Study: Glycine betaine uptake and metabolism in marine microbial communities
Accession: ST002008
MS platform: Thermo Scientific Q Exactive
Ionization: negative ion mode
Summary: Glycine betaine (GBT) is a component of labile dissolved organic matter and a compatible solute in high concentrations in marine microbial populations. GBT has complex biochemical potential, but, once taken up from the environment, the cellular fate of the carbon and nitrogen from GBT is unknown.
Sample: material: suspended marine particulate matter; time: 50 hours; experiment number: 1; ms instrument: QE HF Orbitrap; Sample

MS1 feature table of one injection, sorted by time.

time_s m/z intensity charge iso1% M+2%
53 89.0133 2.9e5 - - -
53 134.0349 8.8e5 - - -
53 66.0085 8.6e5 - - -
53 68.0129 8.3e5 - - -
53 110.0348 8.1e5 - - -
53 122.0348 7.9e5 - - -
53 111.0552 7.5e5 - - -
53 173.0824 6.9e5 - - -
53 138.0662 6.9e5 - - -
53 124.0505 6.6e5 - - -
53 177.0773 5.9e5 - - -
53 95.0239 5.5e5 - - -
53 189.0774 5.4e5 - - -
53 123.0665 5.3e5 - - -
53 135.0665 4.8e5 - - -
53 134.0713 4.8e5 - - -
53 121.0396 4.1e5 - - -
53 225.0890 3.6e5 - - -
53 216.0887 3.3e5 - - -
53 160.0620 3.3e5 - - -
53 200.0936 3.3e5 - - -
53 148.0618 2.4e5 - - -
53 165.0773 2.4e5 - - -
53 84.0191 2.4e5 - - -
53 135.0553 2.3e5 - - -
53 151.0616 2.2e5 - - -
53 94.0399 2.0e5 - - -
53 152.0456 1.9e5 - - -
53 121.0589 1.8e5 - - -
53 115.0025 1.6e5 - - -
57 175.0617 7.4e5 - - -
57 146.0713 6.1e5 - - -
57 96.0555 5.8e5 - - -
57 198.0779 5.7e5 - - -
57 202.0729 5.0e5 - - -
57 149.0458 4.7e5 - - -
57 161.0460 3.5e5 - - -
57 146.0350 3.3e5 - - -
57 173.0461 3.2e5 - - -
57 133.0396 3.2e5 - - -
57 134.0588 3.0e5 - - -
57 61.0358 2.7e5 - - -
57 188.0932 2.5e5 - - -
57 227.9648 2.3e5 - - -
57 137.0346 2.3e5 - - -
57 119.0239 2.2e5 - - -
57 169.0511 2.0e5 - - -
57 92.0323 2.0e5 - - -
57 237.0892 1.8e5 - - -
57 120.0192 1.7e5 - - -
58 147.0666 8.4e5 - - -
58 144.0557 6.2e5 - - -
58 187.0618 3.8e5 - - -
58 160.0507 3.7e5 - - -
58 210.0781 3.7e5 - - -
58 213.0887 3.7e5 - - -
58 119.0603 3.2e5 - - -
58 199.0733 2.0e5 - - -
58 155.0353 1.9e5 - - -
59 115.0290 2.4e5 - - -
59 214.0806 2.3e5 - - -
59 243.0999 1.8e5 - - -
59 147.0302 1.7e5 - - -
59 255.1000 1.5e5 - - -
59 143.0354 1.3e5 - - -
59 241.0843 1.2e5 - - -
60 60.8696 8.0e5 - - -
61 61.1144 7.9e5 - - -
62 156.0558 3.9e5 - - -
62 184.0621 3.3e5 - - -
62 158.0463 2.9e5 - - -
62 142.0401 2.8e5 - - -
62 227.1048 2.6e5 - - -
62 228.0887 2.6e5 - - -
62 196.0622 2.5e5 - - -
62 174.0665 2.4e5 - - -
62 191.0568 1.8e5 - - -
62 200.0571 1.7e5 - - -
62 107.0370 1.6e5 - - -
62 164.0457 1.6e5 - - -
63 204.0886 2.0e5 - - -
64 92.0493 1.9e5 - - -
66 125.0345 2.1e5 - - -
67 124.0505 8.7e5 - - -
67 65.9972 8.6e5 - - -
67 111.0552 8.3e5 - - -
67 110.0348 8.0e5 - - -
67 95.0239 7.9e5 - - -
67 99.0188 7.2e5 - - -
67 108.0191 7.2e5 - - -
67 93.0082 7.0e5 - - -
67 107.0239 6.6e5 - - -
67 76.9868 6.6e5 - - -
67 69.0081 6.2e5 - - -
67 138.0662 6.1e5 - - -
67 108.0555 5.7e5 - - -
67 67.0289 5.0e5 - - -
67 152.0455 2.7e5 - - -
67 227.9588 2.1e5 - - -
67 87.0075 1.9e5 - - -
67 122.0712 1.8e5 - - -
67 94.0285 1.7e5 - - -
67 137.0458 1.7e5 - - -
67 100.0028 1.4e5 - - -
67 137.0710 9.9e4 - - -
67 158.0714 2.1e5 - - -
67 95.9789 1.8e5 - - -
67 128.0342 1.5e5 - - -
67 336.3273 1.5e5 - - -
69 146.0238 1.1e5 - - -
72 130.0399 6.4e5 - - -
72 325.1845 1.7e5 - - -
73 560.8756 2.3e5 - - -
73 116.0243 1.8e5 - - -
73 113.0345 1.1e5 - - -
74 213.0732 1.9e5 - - -
74 188.9386 1.7e5 - - -
75 214.0803 1.9e5 - - -
76 157.0112 1.2e5 - - -
77 61.0094 1.5e5 - - -
77 100.0028 8.8e4 - - -
78 60.8695 6.2e5 - - -
78 227.2012 1.9e5 - - -
80 130.0399 7.5e5 - - -
80 90.0085 2.9e5 - - -
80 227.9529 2.2e5 - - -
80 227.1048 1.4e5 - - -
81 60.9735 2.0e5 - - -
82 61.0268 2.8e5 - - -
82 239.1398 1.2e5 - - -
83 87.0187 1.2e5 - - -
84 107.0367 3.4e5 - - -
84 178.9022 1.4e5 - - -
84 89.0231 9.6e4 - - -
85 102.0548 1.5e5 - - -
85 325.1843 1.0e5 - - -
85 239.1125 7.9e4 - - -
86 162.9591 1.9e5 - - -
86 101.0232 1.1e5 - - -
87 60.9565 3.2e5 - - -
89 94.0285 1.1e5 - - -
91 150.0663 9.2e5 - - -
91 82.0285 9.1e5 - - -
91 111.0552 9.0e5 - - -
91 138.0662 7.3e5 - - -
91 95.0239 6.9e5 - - -
91 99.0187 6.2e5 - - -
91 108.0190 6.0e5 - - -
91 65.9971 5.6e5 - - -
91 134.0713 5.2e5 - - -
91 135.0665 4.7e5 - - -
91 96.0555 4.7e5 - - -
91 67.0289 4.7e5 - - -
91 108.0554 4.5e5 - - -
91 76.9868 4.4e5 - - -
91 90.0085 3.9e5 - - -
91 97.0395 3.9e5 - - -
91 161.0458 2.8e5 - - -
91 111.0188 2.6e5 - - -
91 74.0234 2.6e5 - - -
91 84.0190 2.6e5 - - -
91 72.9919 2.2e5 - - -
91 158.0462 2.1e5 - - -
93 118.0399 8.6e5 - - -
93 157.0510 8.6e5 - - -
93 131.0352 8.3e5 - - -
93 60.8695 7.9e5 - - -
93 147.0666 7.8e5 - - -
93 122.0348 7.2e5 - - -
93 124.0505 6.6e5 - - -
93 110.0348 5.9e5 - - -
93 175.0617 5.8e5 - - -
93 162.0664 5.8e5 - - -
93 173.0825 4.7e5 - - -
93 172.0620 4.1e5 - - -
93 116.0242 3.1e5 - - -
93 225.0891 3.1e5 - - -
93 165.0773 2.2e5 - - -
93 188.0929 2.1e5 - - -
94 148.0506 8.6e5 - - -
94 134.0349 7.5e5 - - -
94 177.0774 7.2e5 - - -
94 213.0887 4.8e5 - - -
94 189.0775 4.4e5 - - -
94 216.0886 3.5e5 - - -
94 210.0781 3.4e5 - - -
94 174.0778 3.0e5 - - -
94 204.0886 2.5e5 - - -
94 227.1049 2.2e5 - - -
94 119.0239 1.9e5 - - -
94 203.0933 1.8e5 - - -
94 110.0429 1.8e5 - - -
94 96.9762 7.3e4 - - -
97 163.0616 9.1e5 - - -
97 68.0129 9.0e5 - - -
97 136.0505 8.0e5 - - -
97 81.0445 8.0e5 - - -
97 123.0552 7.5e5 - - -
98 82.0286 8.4e5 - - -
98 99.0188 4.9e5 - - -
